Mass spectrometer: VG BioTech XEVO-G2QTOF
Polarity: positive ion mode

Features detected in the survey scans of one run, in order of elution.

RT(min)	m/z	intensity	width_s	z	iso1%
6.81	110.521	3.0e2	1	-	-
6.82	154.989	4.4e2	1	-	-
6.82	184.986	5.6e2	5	-	-
6.83	169.976	3.4e2	1	-	-
6.84	182.986	4.9e2	2	-	-
6.85	156.967	3.2e2	1	-	-
6.86	182.990	3.7e2	1	-	-
6.86	139.987	2.6e2	1	-	-
6.86	169.979	3.2e2	2	-	-
6.86	169.976	4.2e2	1	-	-
6.86	199.988	3.6e2	1	-	-
6.87	159.966	3.1e2	2	-	-
6.87	176.972	2.7e2	1	-	-
6.88	182.986	4.8e2	6	-	-
6.88	184.987	4.1e2	2	-	-
6.88	171.993	4.8e2	1	-	-
6.88	110.520	3.2e2	1	-	-
6.88	317.051	2.9e2	3	-	-
6.89	159.966	3.0e2	1	-	-
6.90	176.972	2.8e2	3	-	-
6.90	110.521	4.2e2	1	-	-
6.91	518.108	3.4e2	1	-	-
6.91	156.966	3.0e2	2	-	-
6.91	111.521	4.0e2	0	-	-
6.91	128.951	4.0e2	1	-	-
6.91	159.970	3.3e2	1	-	-
6.92	158.004	4.2e2	1	-	-
6.92	182.989	3.7e2	1	-	-
6.93	139.988	3.4e2	2	-	-
6.94	137.988	2.9e2	2	-	-
6.94	110.520	3.0e2	0	-	-
6.94	192.139	2.8e2	1	-	-
6.95	154.989	3.0e2	2	-	-
6.95	141.961	4.2e2	2	-	-
6.96	159.964	2.9e2	1	-	-
6.96	171.993	3.0e2	1	-	-
6.96	169.979	2.7e2	1	-	-
6.97	199.986	4.0e2	2	-	-
6.97	112.520	2.8e2	1	-	-
6.97	158.001	3.5e2	1	-	-
6.98	154.992	3.7e2	1	-	-
6.98	113.966	3.0e2	1	-	-
6.98	182.986	5.5e2	2	-	-
6.99	111.521	3.5e2	3	-	-
6.99	228.199	3.3e2	2	1	20
6.99	156.967	3.7e2	2	-	-
6.99	159.963	3.3e2	2	-	-
6.99	199.988	4.2e2	2	-	-
7.00	169.977	3.5e2	1	-	-
7.00	113.964	5.1e2	1	-	-
7.00	156.965	3.0e2	1	-	-
7.00	158.003	3.6e2	1	-	-
7.01	182.983	3.8e2	1	-	-
7.01	184.990	3.2e2	1	-	-
7.01	137.990	2.8e2	1	-	-
7.01	154.989	3.9e2	3	-	-
7.02	110.520	3.4e2	1	-	-
7.02	128.953	3.3e2	1	-	-
7.03	228.198	5.6e2	1	-	-
7.03	128.950	5.1e2	1	-	-
7.04	158.001	3.0e2	2	-	-
7.04	171.994	3.9e2	7	-	-
7.04	199.988	3.8e2	5	-	-
7.04	159.966	3.0e2	4	-	-
7.04	113.020	3.3e2	1	-	-
7.04	139.988	2.7e2	1	-	-
7.06	112.520	2.6e2	1	-	-
7.06	154.992	4.1e2	2	-	-
7.06	111.521	3.9e2	3	-	-
7.07	113.019	3.4e2	1	-	-
7.07	171.996	3.1e2	2	-	-
7.08	158.003	4.3e2	4	-	-
7.08	111.524	2.6e2	1	-	-
7.08	156.968	2.6e2	1	-	-
7.09	128.951	4.6e2	4	-	-
7.09	130.007	3.9e2	1	-	-
7.09	182.985	6.5e2	4	-	-
7.09	110.521	3.3e2	2	-	-
7.10	111.521	3.4e2	1	-	-
7.10	169.975	2.8e2	3	-	-
7.10	113.964	3.1e2	4	-	-
7.10	171.993	4.2e2	1	-	-
7.10	182.988	3.3e2	1	-	-
7.10	113.018	3.1e2	2	-	-
7.11	171.996	3.8e2	1	-	-
7.12	141.958	3.8e2	2	-	-
7.13	113.967	2.7e2	1	-	-
7.13	171.992	3.7e2	1	-	-
7.13	159.965	3.4e2	3	-	-
7.14	113.962	2.7e2	1	-	-
7.14	199.988	3.6e2	6	-	-
7.15	234.098	3.3e2	4	1	27
7.15	154.991	4.0e2	4	-	-
7.15	169.978	3.8e2	2	-	-
7.17	156.967	2.9e2	2	-	-
7.17	139.985	2.8e2	2	-	-
7.17	159.963	3.5e2	2	-	-
7.17	110.521	2.9e2	2	-	-
7.18	184.985	4.8e2	5	-	-
7.18	141.958	5.6e2	4	-	-
7.19	159.968	2.7e2	1	-	-
7.19	113.017	2.6e2	1	-	-
7.20	128.951	4.2e2	2	-	-
7.20	137.987	3.2e2	2	-	-
7.20	113.963	3.0e2	2	-	-
7.21	111.521	4.0e2	2	-	-
7.21	199.987	4.2e2	1	-	-
7.21	141.962	3.2e2	1	-	-
7.21	156.968	2.7e2	1	-	-
7.22	184.988	3.7e2	1	-	-
7.22	158.154	4.0e2	2	-	-
7.22	159.965	3.2e2	2	-	-
7.23	171.994	3.6e2	5	-	-
7.23	137.991	3.2e2	1	-	-
7.24	110.520	2.6e2	2	-	-
7.24	158.003	4.0e2	4	-	-
7.24	184.984	3.2e2	1	-	-
7.25	288.291	3.1e2	1	-	-
7.25	154.992	4.7e2	2	-	-
7.25	199.992	2.8e2	1	-	-
7.25	199.988	4.1e2	3	-	-
7.25	169.977	3.6e2	1	-	-
7.25	159.965	3.1e2	2	-	-
7.26	171.992	3.7e2	2	-	-
7.26	154.988	4.2e2	2	-	-
7.26	156.965	2.6e2	3	-	-
7.27	113.016	2.9e2	1	-	-
7.27	111.523	3.7e2	1	-	-
7.28	158.004	3.6e2	1	-	-
7.29	199.986	3.2e2	1	-	-
7.29	169.978	4.7e2	1	-	-
7.30	113.015	3.1e2	1	-	-
7.30	158.027	6.3e2	3	-	-
7.30	111.522	4.4e2	1	-	-
7.30	130.006	2.6e2	1	-	-
7.30	128.953	2.8e2	2	-	-
7.31	182.986	5.3e2	3	-	-
7.31	113.962	3.0e2	1	-	-
7.31	137.985	2.7e2	1	-	-
7.32	158.003	4.4e2	3	-	-
7.32	140.999	4.0e2	1	-	-
7.32	109.022	2.6e2	1	-	-
7.33	141.958	5.0e2	5	-	-
7.33	159.965	3.4e2	1	-	-
7.33	141.000	3.3e2	3	-	-
7.34	169.977	3.4e2	4	-	-
7.35	171.999	3.3e2	1	-	-
7.36	154.991	4.8e2	5	-	-
7.36	317.053	3.0e2	1	-	-
7.36	128.950	3.8e2	1	-	-
7.36	156.966	3.3e2	1	-	-
7.37	169.975	3.0e2	1	-	-
7.37	182.988	4.7e2	1	-	-
7.38	158.002	4.3e2	1	-	-
7.39	111.522	4.2e2	1	-	-
7.39	139.988	3.1e2	4	-	-
7.39	158.004	3.4e2	1	-	-
7.39	113.017	2.6e2	2	-	-
7.40	214.092	3.4e2	1	-	-
7.40	159.966	2.6e2	1	-	-
7.41	137.989	2.7e2	2	-	-
7.41	158.002	2.9e2	1	-	-
7.41	156.967	2.6e2	1	-	-
7.42	154.990	4.4e2	2	-	-
7.42	113.964	3.7e2	2	-	-
7.42	171.147	2.9e2	1	-	-
7.43	184.987	5.4e2	1	-	-
7.43	214.090	2.7e2	4	-	-
7.44	171.150	3.5e2	1	-	-
7.44	199.988	4.2e2	1	-	-
7.44	158.002	2.8e2	1	-	-
7.44	182.985	5.5e2	2	-	-
7.45	169.977	3.8e2	2	-	-
7.45	110.521	3.2e2	3	-	-
7.45	113.018	2.6e2	1	-	-
7.46	184.987	4.6e2	3	-	-
7.46	139.985	2.7e2	0	-	-
7.47	199.993	3.5e2	1	-	-
7.47	199.986	3.6e2	2	-	-
7.47	113.015	3.1e2	1	-	-
7.47	156.967	2.9e2	1	-	-
7.48	137.986	3.8e2	1	-	-
7.48	128.950	2.9e2	1	-	-
7.48	171.150	2.8e2	1	-	-
7.48	139.988	3.1e2	1	-	-
7.49	111.522	4.4e2	1	-	-
7.50	158.003	3.3e2	4	-	-
7.50	113.019	3.0e2	1	-	-
7.51	113.964	2.9e2	4	-	-
7.51	186.980	3.1e2	1	-	-
7.52	112.518	3.2e2	1	-	-
7.52	141.959	5.9e2	2	-	-
7.52	110.521	3.2e2	2	-	-
7.53	156.967	2.7e2	1	-	-
7.53	128.949	4.0e2	1	-	-
7.53	113.966	2.8e2	1	-	-
7.54	110.520	3.1e2	1	-	-
7.54	199.988	4.8e2	1	-	-
7.54	159.964	3.0e2	2	-	-
7.55	113.962	3.0e2	1	-	-
